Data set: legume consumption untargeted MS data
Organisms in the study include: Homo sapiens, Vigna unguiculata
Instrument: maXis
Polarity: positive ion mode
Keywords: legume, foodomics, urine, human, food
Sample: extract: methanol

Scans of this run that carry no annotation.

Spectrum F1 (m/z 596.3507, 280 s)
{"peaks": [[166.088, 0.04], [343.166, 0.20], [344.174, 0.50], [345.181, 0.70], [346.184, 0.15], [468.251, 0.07], [469.256, 0.06], [470.266, 1.00], [471.270, 0.29], [472.273, 0.04], [593.333, 0.13], [594.338, 0.07], [596.353, 0.28]]}

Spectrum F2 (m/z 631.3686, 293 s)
{"peaks": [[137.058, 0.10], [147.116, 0.07], [181.084, 0.09], [209.078, 0.07], [231.141, 0.13], [253.197, 0.12], [281.226, 0.12], [327.148, 0.08], [365.285, 0.08], [383.297, 0.14], [401.307, 1.00], [402.312, 0.25], [412.285, 0.09], [419.314, 0.23]]}

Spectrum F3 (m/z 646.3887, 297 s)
{"peaks": [[141.091, 0.07], [159.105, 0.09], [253.197, 0.39], [254.203, 0.06], [255.123, 0.07], [269.194, 0.07], [281.229, 0.12], [379.301, 0.19], [397.311, 0.54], [398.314, 0.13], [415.321, 1.00], [416.326, 0.27], [433.332, 0.25], [434.336, 0.12]]}

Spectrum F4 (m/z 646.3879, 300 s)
{"peaks": [[253.196, 0.22], [281.226, 0.08], [321.257, 0.12], [339.268, 0.15], [379.301, 0.16], [380.303, 0.08], [397.311, 0.67], [398.313, 0.18], [415.322, 1.00], [416.326, 0.37], [417.335, 0.08], [433.331, 0.35], [434.338, 0.12], [470.287, 0.19]]}

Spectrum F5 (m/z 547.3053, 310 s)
{"peaks": [[123.042, 0.13], [123.080, 0.14], [181.082, 0.17], [197.082, 0.14], [209.080, 0.18], [237.111, 0.13], [255.120, 0.16], [283.117, 0.13], [321.254, 0.13], [339.270, 0.21], [414.300, 1.00], [415.302, 0.29], [454.294, 0.17], [547.306, 0.24]]}

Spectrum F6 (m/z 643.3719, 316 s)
{"peaks": [[157.088, 0.13], [227.178, 0.06], [253.197, 0.16], [281.221, 0.05], [285.186, 0.06], [369.317, 0.09], [395.297, 0.18], [396.291, 0.05], [399.326, 0.06], [413.306, 1.00], [414.306, 0.59], [415.308, 0.13], [431.319, 0.24], [432.317, 0.11]]}

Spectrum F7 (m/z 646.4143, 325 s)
{"peaks": [[123.043, 0.12], [137.059, 0.12], [181.086, 0.17], [197.082, 0.11], [209.080, 0.10], [255.124, 0.12], [295.149, 0.10], [363.307, 0.13], [381.316, 1.00], [382.319, 0.28], [399.327, 0.61], [400.331, 0.23], [417.337, 0.22], [475.339, 0.21]]}

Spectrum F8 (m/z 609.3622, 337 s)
{"peaks": [[97.066, 0.12], [123.081, 0.12], [141.019, 0.16], [177.127, 0.15], [197.077, 0.08], [269.138, 0.08], [269.190, 0.08], [379.299, 0.21], [397.311, 0.57], [398.318, 0.18], [415.322, 1.00], [416.326, 0.32], [433.333, 0.22], [434.335, 0.08]]}

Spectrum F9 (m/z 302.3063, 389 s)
{"peaks": [[88.078, 0.09], [97.067, 0.14], [99.047, 0.09], [102.091, 0.12], [109.067, 0.11], [113.060, 0.13], [121.102, 0.11], [123.082, 0.18], [133.102, 0.10], [137.098, 0.14], [159.118, 0.11], [161.131, 0.11], [284.293, 0.17], [302.305, 1.00]]}

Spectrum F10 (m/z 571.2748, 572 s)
{"peaks": [[123.042, 1.00], [123.081, 0.52], [137.058, 0.40], [181.084, 0.60], [193.085, 0.30], [195.101, 0.45], [197.079, 0.61], [209.080, 0.59], [237.110, 0.37], [255.121, 0.50], [295.153, 0.50], [311.147, 0.30], [313.162, 0.48], [329.157, 0.79]]}

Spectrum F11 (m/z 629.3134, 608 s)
{"peaks": [[123.042, 0.68], [123.082, 0.36], [137.058, 0.52], [181.084, 0.53], [195.100, 0.53], [197.080, 0.55], [209.079, 0.43], [237.109, 0.34], [255.121, 0.51], [267.123, 0.32], [295.153, 0.37], [313.163, 0.50], [325.163, 0.34], [329.157, 1.00]]}

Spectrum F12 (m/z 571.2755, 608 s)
{"peaks": [[123.043, 0.93], [123.081, 0.85], [137.058, 0.55], [181.084, 0.96], [195.100, 0.66], [197.078, 0.81], [223.093, 0.58], [237.111, 0.47], [253.106, 0.43], [255.120, 0.86], [311.147, 0.43], [313.162, 0.44], [325.161, 0.49], [329.158, 1.00]]}

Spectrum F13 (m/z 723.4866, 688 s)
{"peaks": [[123.081, 0.08], [439.203, 0.22], [495.267, 0.97], [496.269, 0.33], [551.330, 1.00], [552.332, 0.44], [553.335, 0.08], [607.390, 0.94], [608.393, 0.36], [609.398, 0.09], [663.452, 0.58], [664.456, 0.33], [685.435, 0.19], [686.440, 0.07]]}

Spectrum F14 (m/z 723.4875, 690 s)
{"peaks": [[439.204, 0.16], [495.266, 0.84], [496.270, 0.34], [551.329, 1.00], [552.333, 0.33], [553.338, 0.06], [607.391, 0.89], [608.393, 0.35], [609.398, 0.10], [663.454, 0.59], [664.456, 0.28], [665.460, 0.07], [685.435, 0.20], [686.440, 0.07]]}

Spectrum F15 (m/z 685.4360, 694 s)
{"peaks": [[123.042, 0.10], [123.081, 0.09], [124.086, 0.08], [137.096, 0.09], [179.069, 0.07], [181.085, 0.07], [197.080, 0.12], [209.079, 0.11], [237.110, 0.08], [255.121, 0.15], [329.157, 0.16], [381.186, 0.07], [387.199, 0.08], [685.436, 1.00]]}

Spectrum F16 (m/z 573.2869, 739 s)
{"peaks": [[123.042, 0.70], [137.057, 0.40], [179.069, 0.34], [181.084, 0.54], [183.065, 0.33], [195.100, 0.49], [197.079, 0.69], [209.079, 0.36], [211.095, 0.37], [237.112, 0.49], [251.126, 0.31], [255.121, 0.71], [313.162, 0.33], [329.158, 1.00]]}

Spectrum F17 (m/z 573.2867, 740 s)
{"peaks": [[123.042, 0.91], [137.059, 0.60], [181.085, 0.44], [183.062, 0.34], [193.084, 0.24], [195.101, 0.26], [197.079, 0.65], [209.078, 0.28], [255.121, 0.59], [267.120, 0.30], [295.152, 0.39], [311.149, 0.31], [329.158, 1.00], [571.308, 0.28]]}

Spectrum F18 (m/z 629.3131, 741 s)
{"peaks": [[123.043, 0.54], [137.059, 0.32], [181.085, 0.43], [195.101, 0.28], [197.080, 0.24], [209.080, 0.30], [237.109, 0.30], [251.125, 0.28], [255.123, 0.38], [313.163, 0.32], [325.163, 0.28], [329.158, 1.00], [330.162, 0.25], [341.154, 0.29]]}

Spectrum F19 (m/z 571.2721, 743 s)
{"peaks": [[123.043, 0.65], [137.058, 0.50], [181.085, 0.71], [193.085, 0.30], [195.100, 0.38], [197.080, 0.53], [209.080, 0.47], [223.094, 0.39], [255.121, 0.53], [295.115, 0.31], [295.151, 0.36], [313.161, 0.47], [325.164, 0.35], [329.156, 1.00]]}

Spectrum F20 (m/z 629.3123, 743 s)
{"peaks": [[123.042, 0.55], [137.058, 0.30], [181.084, 0.51], [195.099, 0.35], [197.079, 0.34], [209.079, 0.33], [223.095, 0.27], [255.120, 0.45], [267.119, 0.22], [295.153, 0.28], [311.147, 0.30], [313.160, 0.33], [329.157, 1.00], [341.157, 0.40]]}

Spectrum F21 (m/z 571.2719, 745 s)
{"peaks": [[123.042, 1.00], [181.086, 0.95], [193.085, 0.47], [195.102, 0.43], [197.079, 0.47], [209.078, 0.58], [223.093, 0.49], [237.111, 0.73], [255.122, 0.68], [267.122, 0.40], [295.152, 0.42], [313.162, 0.45], [329.157, 0.85], [569.293, 0.51]]}

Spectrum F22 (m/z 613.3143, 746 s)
{"peaks": [[123.042, 1.00], [137.058, 0.41], [181.084, 0.60], [183.063, 0.37], [193.084, 0.40], [195.100, 0.40], [197.079, 0.42], [209.080, 0.45], [237.110, 0.43], [255.123, 0.42], [295.152, 0.40], [311.147, 0.44], [313.164, 0.39], [329.157, 0.95]]}

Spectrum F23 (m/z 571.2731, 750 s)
{"peaks": [[123.042, 1.00], [137.057, 0.27], [179.104, 0.25], [181.084, 0.73], [183.065, 0.39], [195.100, 0.40], [197.078, 0.61], [209.080, 0.53], [237.111, 0.40], [255.121, 0.58], [267.120, 0.26], [295.154, 0.31], [313.162, 0.40], [329.157, 0.68]]}

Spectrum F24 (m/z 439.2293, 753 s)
{"peaks": [[123.042, 1.00], [179.068, 0.31], [181.086, 0.46], [193.085, 0.47], [195.099, 0.30], [209.080, 0.77], [223.093, 0.37], [235.131, 0.28], [237.111, 0.66], [251.127, 0.35], [255.121, 0.34], [267.119, 0.43], [437.216, 0.45], [439.231, 0.35]]}

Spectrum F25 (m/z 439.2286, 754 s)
{"peaks": [[123.042, 1.00], [163.073, 0.24], [177.088, 0.28], [179.103, 0.31], [181.084, 0.44], [193.083, 0.48], [209.079, 0.60], [223.096, 0.33], [235.131, 0.38], [237.111, 0.71], [251.128, 0.38], [267.121, 0.33], [437.213, 0.35], [439.226, 0.29]]}

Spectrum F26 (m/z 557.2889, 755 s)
{"peaks": [[123.042, 0.88], [137.058, 0.36], [181.084, 1.00], [195.100, 0.51], [197.079, 0.63], [209.079, 0.46], [223.094, 0.40], [235.132, 0.53], [237.112, 0.58], [251.128, 0.42], [255.121, 0.70], [295.115, 0.35], [311.150, 0.43], [313.163, 0.42]]}

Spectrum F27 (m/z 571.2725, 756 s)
{"peaks": [[123.043, 1.00], [137.057, 0.49], [181.085, 0.65], [183.064, 0.30], [193.085, 0.38], [195.100, 0.39], [197.078, 0.47], [209.079, 0.54], [223.094, 0.36], [237.110, 0.45], [255.120, 0.43], [267.121, 0.34], [313.165, 0.29], [329.157, 0.62]]}

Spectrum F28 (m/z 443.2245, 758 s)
{"peaks": [[123.042, 1.00], [137.058, 0.29], [181.085, 0.40], [183.065, 0.48], [195.100, 0.27], [197.079, 0.40], [209.079, 0.54], [223.094, 0.35], [235.130, 0.31], [237.109, 0.51], [237.145, 0.33], [255.120, 0.64], [295.152, 0.39], [443.226, 0.43]]}

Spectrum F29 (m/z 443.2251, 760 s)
{"peaks": [[123.043, 1.00], [137.058, 0.29], [177.090, 0.28], [181.085, 0.45], [183.064, 0.49], [193.085, 0.25], [195.099, 0.23], [197.080, 0.37], [209.078, 0.34], [223.095, 0.35], [237.112, 0.40], [255.121, 0.61], [313.163, 0.22], [443.228, 0.37]]}

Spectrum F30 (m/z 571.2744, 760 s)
{"peaks": [[123.043, 0.90], [137.058, 0.50], [179.069, 0.38], [181.085, 1.00], [183.063, 0.46], [193.084, 0.60], [195.099, 0.58], [197.079, 0.43], [209.079, 0.73], [223.095, 0.44], [255.122, 0.70], [295.155, 0.38], [313.161, 0.43], [329.158, 0.94]]}
